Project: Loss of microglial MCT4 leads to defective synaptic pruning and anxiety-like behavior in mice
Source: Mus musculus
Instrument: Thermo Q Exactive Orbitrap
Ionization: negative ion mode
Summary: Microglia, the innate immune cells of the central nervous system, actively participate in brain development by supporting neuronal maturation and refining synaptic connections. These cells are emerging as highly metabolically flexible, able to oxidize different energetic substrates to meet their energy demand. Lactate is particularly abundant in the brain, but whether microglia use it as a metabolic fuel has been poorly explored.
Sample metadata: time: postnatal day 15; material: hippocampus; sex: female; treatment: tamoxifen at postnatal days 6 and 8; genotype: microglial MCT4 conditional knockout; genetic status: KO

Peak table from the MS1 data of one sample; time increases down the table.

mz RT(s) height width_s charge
65.997 146 3.4e4 5 -
187.097 146 3.3e4 2 -
163.025 146 3.2e4 3 -
138.030 146 3.1e4 2 -
186.041 146 3.1e4 3 -
184.062 146 3.1e4 7 -
119.035 146 3.0e4 9 -
121.998 146 3.0e4 3 -
144.055 146 3.0e4 21 -
109.003 146 3.0e4 4 -
146.046 146 2.9e4 4 -
98.023 146 2.9e4 5 -
136.014 146 2.6e4 3 -
123.019 146 2.6e4 5 -
121.014 146 2.6e4 2 -
172.025 146 2.6e4 2 -
133.998 146 2.4e4 3 -
96.008 146 2.4e4 4 -
196.062 146 2.3e4 7 -
111.018 146 2.3e4 7 -
188.057 146 2.2e4 3 -
158.035 146 2.0e4 3 -
168.030 146 2.0e4 3 -
98.034 146 1.9e4 5 -
198.041 146 1.8e4 4 -
160.062 146 1.8e4 21 -
148.014 146 1.7e4 3 -
175.025 146 1.7e4 4 -
98.011 146 1.7e4 3 -
212.093 146 1.6e4 6 -
174.077 146 1.6e4 21 -
187.061 146 1.5e4 7 -
157.014 146 1.5e4 4 -
151.025 146 1.5e4 3 -
183.030 146 1.5e4 4 -
144.043 146 1.5e4 4 -
79.016 146 1.5e4 4 -
137.034 146 1.5e4 5 -
185.046 146 1.4e4 4 -
84.008 146 1.4e4 5 -
197.057 146 1.4e4 4 -
211.073 146 1.4e4 19 -
210.078 146 1.4e4 8 -
189.077 146 1.4e4 5 -
121.003 146 1.3e4 4 -
185.082 146 1.3e4 19 -
183.067 146 1.3e4 21 -
199.073 146 1.3e4 5 -
164.045 146 1.3e4 4 -
158.010 146 1.2e4 3 -
205.072 146 1.2e4 6 -
209.057 146 1.2e4 4 -
760.491 146 1.2e4 19 -
521.390 146 1.2e4 15 -
189.041 146 1.1e4 5 -
202.073 146 1.1e4 21 -
223.073 146 1.1e4 3 -
252.100 146 1.1e4 8 -
96.019 146 1.1e4 5 -
256.236 146 1.0e4 15 -
190.072 146 1.0e4 7 -
148.062 146 1.0e4 19 -
178.061 146 1.0e4 6 -
227.104 146 1.0e4 20 -
114.008 146 9.7e3 7 -
128.024 146 9.2e3 3 -
105.032 146 9.1e3 8 -
126.029 146 8.9e3 4 -
225.052 146 8.5e3 5 -
85.003 146 8.2e3 9 -
212.057 146 8.1e3 5 -
100.003 146 7.6e3 3 -
204.088 146 7.6e3 22 -
152.001 146 7.6e3 11 -
381.260 146 7.0e3 7 -
545.263 146 6.7e3 31 -
243.100 146 5.9e3 6 -
112.987 146 5.7e3 14 -
191.093 146 5.4e3 8 -
224.093 146 5.3e3 8 -
226.084 146 5.1e3 6 -
446.241 147 4.0e4 12 -
533.351 147 2.9e4 30 -
449.294 147 2.8e4 12 -
225.089 147 1.9e4 21 -
373.277 147 1.8e4 27 -
467.232 147 1.7e4 31 1
611.328 147 1.2e4 8 -
125.899 147 9.6e3 3 -
282.252 147 8.7e3 17 -
397.254 147 7.4e3 15 -
199.061 147 6.8e3 7 -
614.357 147 6.8e3 5 -
612.385 147 6.6e3 20 -
266.116 147 6.1e3 7 -
362.284 147 5.6e3 4 -
228.088 147 5.6e3 7 -
227.092 147 5.2e3 9 -
298.156 147 4.8e3 7 -
289.129 147 4.8e3 13 -
143.106 147 4.5e3 7 -
437.290 147 3.3e4 3 -
423.271 147 1.8e4 6 -
429.213 147 1.1e4 15 -
199.097 147 5.5e3 12 -
251.201 148 6.1e4 2 -
735.505 148 4.6e4 2 -
552.273 148 3.5e4 4 1
393.312 148 6.5e3 42 -
277.217 148 9.1e4 2 1
171.102 148 4.8e4 2 -
157.122 148 2.0e4 5 -
239.201 149 3.8e4 3 -
151.039 149 5.8e3 21 -
481.300 149 5.5e3 10 -
315.145 149 4.5e3 15 -
345.155 149 4.3e3 5 -
243.087 149 4.3e3 4 -
157.086 150 2.1e4 2 -
375.268 150 1.8e4 26 -
171.138 150 9.0e3 3 -
404.328 150 8.4e3 28 -
116.971 150 6.9e3 10 -
226.996 150 6.7e3 19 -
93.824 150 6.6e3 53 -
102.955 150 6.0e3 4 -
229.084 150 5.4e3 5 -
221.081 150 5.1e3 5 -
369.267 150 5.0e3 14 -
689.582 150 4.9e3 4 -
762.505 150 4.9e3 6 -
442.265 150 4.5e3 7 -
136.990 150 4.2e3 3 -
878.495 150 4.2e3 3 -
777.548 150 4.1e3 7 -
84.019 150 4.0e3 6 -
190.036 150 4.0e3 5 -
100.002 150 3.9e3 4 -
135.055 150 3.9e3 5 -
156.990 150 3.5e3 7 -
113.034 150 3.3e3 5 -
392.283 150 1.7e4 19 -
597.367 150 1.1e4 28 1
330.291 150 4.6e3 7 -
178.061 150 4.6e3 4 -
369.258 150 4.5e3 5 -
761.580 150 4.3e3 3 -
115.002 150 4.1e3 3 -
207.011 150 4.1e3 4 -
313.165 150 3.5e3 6 -
455.276 151 5.3e3 5 -
271.119 151 4.9e3 11 -
451.324 151 4.0e3 5 -
377.290 151 6.5e4 60 -
500.278 151 3.0e4 4 1
480.309 151 1.6e4 15 -
389.350 151 8.2e3 56 -
125.899 151 6.8e3 6 -
374.281 151 5.0e3 5 -
452.295 151 3.1e3 4 -
818.591 152 8.9e3 28 -
844.606 152 7.7e3 6 -
524.278 152 5.7e4 4 1
106.043 152 8.6e3 6 -
125.898 153 7.4e3 7 -
399.220 154 9.7e4 2 -
341.206 154 5.5e4 2 -
711.505 154 5.5e4 2 1
777.625 154 2.2e4 2 -
528.272 154 2.1e4 3 -
371.220 154 1.3e4 2 -
557.496 154 6.3e4 2 1
521.394 154 9.4e3 4 -
98.396 154 4.4e3 2 -
600.493 155 7.7e3 8 -
155.070 155 4.8e3 18 -
125.023 155 4.2e3 4 -
551.362 155 3.0e3 4 -
329.248 155 9.1e4 2 -
608.526 156 1.3e4 10 -
790.560 156 1.3e4 21 -
761.581 156 4.2e3 3 -
700.528 156 3.8e3 19 -
257.139 156 3.2e3 7 -
141.019 156 4.6e4 3 -
145.014 156 3.1e4 6 -
622.541 156 1.7e4 8 1
167.035 156 1.1e4 4 -
158.010 156 7.0e3 10 -
154.027 156 6.6e3 12 -
146.023 156 4.0e3 7 -
93.008 157 1.0e5 2 -
122.035 157 9.8e4 4 -
108.019 157 8.9e4 2 -
120.019 157 8.9e4 4 -
147.030 157 8.5e4 4 -
99.018 157 7.5e4 2 -
116.024 157 7.1e4 2 -
124.014 157 6.8e4 2 -
118.040 157 6.6e4 4 -
117.019 157 6.0e4 2 -
134.035 157 5.6e4 4 -
104.024 157 5.2e4 2 -
118.003 157 5.1e4 4 -
107.024 157 4.4e4 2 -
69.008 157 3.9e4 2 -
80.000 157 3.5e4 2 -
132.019 157 3.5e4 4 -
159.030 157 3.5e4 4 -
133.014 157 3.3e4 4 -
97.003 157 3.2e4 3 -
102.008 157 3.1e4 3 -
94.003 157 3.1e4 5 -
66.008 157 3.1e4 2 -
143.035 157 2.9e4 4 -
89.013 157 2.7e4 3 -
161.046 157 2.7e4 4 -
170.046 157 2.5e4 4 -
65.997 157 2.5e4 3 -
107.011 157 2.2e4 3 -
598.497 157 2.2e4 8 1
149.046 157 2.0e4 4 -
130.027 157 1.9e4 4 -
142.015 157 1.9e4 9 -
184.062 157 1.8e4 4 -
98.023 157 1.8e4 5 -
174.041 157 1.8e4 5 -
163.025 157 1.8e4 3 -
138.030 157 1.6e4 3 -
111.018 157 1.6e4 4 -
121.039 157 1.6e4 4 -
109.003 157 1.5e4 6 -
96.008 157 1.5e4 9 -
169.051 157 1.4e4 4 -
121.014 157 1.4e4 5 -
196.062 157 1.2e4 4 -
106.043 157 1.1e4 5 -
175.025 157 1.1e4 8 -
82.016 157 1.0e4 4 -
79.016 157 9.8e3 5 -
115.014 157 9.5e3 6 -
121.003 157 9.2e3 4 -
148.014 157 9.1e3 9 -
160.014 157 7.8e3 10 -
161.009 157 7.2e3 4 -
84.008 157 6.7e3 5 -
183.041 157 6.4e3 13 -
169.038 157 6.1e3 4 -
189.041 157 6.0e3 5 -
214.073 157 6.0e3 4 -
724.528 157 5.5e3 28 -
503.209 157 5.1e3 10 -
802.559 157 4.3e3 20 -
219.175 157 4.2e3 14 -
359.171 157 4.0e3 9 -
234.975 157 4.0e3 22 -
381.260 157 3.4e3 5 -
135.893 157 6.3e4 9 -
583.512 157 6.1e4 4 1
121.028 157 4.7e4 28 -
132.899 157 2.9e4 9 -
349.205 157 2.1e4 3 -
137.891 157 1.8e4 11 -
92.926 157 1.8e4 2 -
116.931 157 1.2e4 4 -
299.223 157 9.8e3 3 -
116.932 157 9.7e3 13 -
882.528 157 8.4e3 31 -
661.489 157 8.2e3 3 -
160.934 157 6.9e3 15 -
138.889 157 6.0e3 14 -
114.018 157 5.6e3 10 -
375.325 157 5.2e3 20 -
330.291 157 5.0e3 10 -
213.149 157 4.9e3 9 -
614.358 157 4.5e3 9 -
830.590 157 4.5e3 15 -
485.271 157 4.4e3 11 -
111.007 157 4.3e3 11 -
287.114 157 4.0e3 4 -
389.357 157 3.5e3 7 -
522.391 157 3.2e3 8 -
199.097 158 4.6e3 5 -
127.896 158 3.6e3 11 -
555.349 158 8.6e3 14 -
144.019 159 2.1e4 9 -
598.370 159 3.4e3 7 -
93.008 159 5.7e4 2 -
375.274 159 3.5e4 3 -
609.528 160 5.7e4 2 1
500.278 160 4.8e4 5 1
365.247 160 4.0e4 2 -
554.346 160 2.7e4 15 -
375.221 160 1.7e4 3 -
367.244 160 1.5e4 2 -
325.238 160 9.2e3 2 -
791.563 160 5.9e3 25 -
819.594 160 5.5e3 17 -
207.011 160 4.0e3 8 -
761.581 160 3.9e3 8 -
273.098 160 3.9e3 6 -
125.899 160 7.3e3 11 -
701.511 160 4.0e3 9 -
820.562 160 3.1e3 4 -
213.076 161 4.5e3 19 -
777.547 161 3.7e3 11 -
119.035 161 1.5e4 4 -
169.014 161 6.9e3 16 -
93.027 161 5.0e3 6 -
240.100 161 4.2e3 4 -
223.118 161 4.0e3 6 -
415.306 162 2.8e4 2 -
311.295 162 7.3e3 3 -
102.955 162 5.5e3 9 -
378.304 162 4.3e3 5 -
156.990 162 4.1e3 6 -
540.330 162 1.7e4 14 -
123.030 162 1.6e4 6 -
530.301 162 1.5e4 15 -
532.298 162 6.2e3 15 -
221.081 162 4.0e3 7 -
832.513 162 3.5e3 10 -
141.019 163 6.1e4 4 -
155.035 163 3.0e4 4 -
133.014 163 2.9e4 4 -
145.014 163 2.8e4 8 -
170.046 163 2.8e4 4 -
128.011 163 1.5e4 7 -
119.035 163 1.2e4 4 -
160.025 163 1.1e4 4 -
797.533 163 1.1e4 5 1
135.019 163 9.9e3 5 -
184.025 163 9.1e3 4 -
213.052 163 7.5e3 7 -
162.041 163 7.2e3 6 -
209.057 163 6.6e3 6 -
161.009 163 6.2e3 8 -
212.057 163 5.9e3 4 -
132.006 163 5.6e3 6 -
160.038 163 5.5e3 4 -
99.007 163 4.2e3 5 -
125.899 163 6.0e3 13 -
367.244 164 1.2e4 3 -
106.003 164 8.0e3 4 -
79.016 164 4.4e3 4 -
85.003 164 3.2e3 4 -
375.274 164 4.4e4 3 -
365.247 164 4.2e4 2 -
635.544 164 2.1e4 2 -
571.512 164 1.4e4 3 -
100.998 165 3.1e4 3 -
401.290 166 1.6e4 2 -
541.334 166 4.3e3 15 -
830.590 166 3.8e3 6 -
267.233 167 6.3e4 4 1
415.306 167 3.8e4 3 -
810.508 167 2.3e4 13 1
786.507 167 1.8e4 13 1
391.262 167 1.7e4 2 -
816.575 167 6.6e3 15 -
766.512 167 5.8e3 25 -
84.008 167 5.1e3 8 -
614.358 167 5.0e3 9 -
597.529 167 4.6e3 3 -
539.326 167 4.5e3 7 -
878.496 167 3.9e3 18 -
136.897 167 3.7e3 12 -
120.055 167 1.0e5 9 -
157.051 167 6.4e4 9 1
93.008 167 6.1e4 3 -
108.019 167 5.8e4 2 -
171.067 167 4.8e4 7 -
116.024 167 4.8e4 2 -
147.066 167 4.3e4 7 -
117.019 167 3.8e4 2 -
118.003 167 3.6e4 2 -
136.050 167 3.4e4 7 -
107.024 167 3.0e4 3 -
132.019 167 2.8e4 3 -
198.078 167 2.4e4 3 -
140.985 167 2.4e4 65 -
146.071 167 2.4e4 7 -
69.008 167 2.3e4 4 -
66.008 167 2.3e4 3 -
102.008 167 2.2e4 3 -
158.046 167 2.2e4 3 -
119.035 167 2.0e4 3 -
142.040 167 1.9e4 2 -
89.013 167 1.8e4 3 -
103.016 167 1.8e4 3 -
138.066 167 1.8e4 4 -
97.003 167 1.7e4 3 -
107.011 167 1.7e4 3 -
65.997 167 1.6e4 3 -
169.051 167 1.4e4 7 -
174.077 167 1.3e4 3 -
121.003 167 7.7e3 8 -
135.055 167 7.2e3 7 -
547.421 167 6.3e3 12 -
213.015 167 5.8e3 9 -
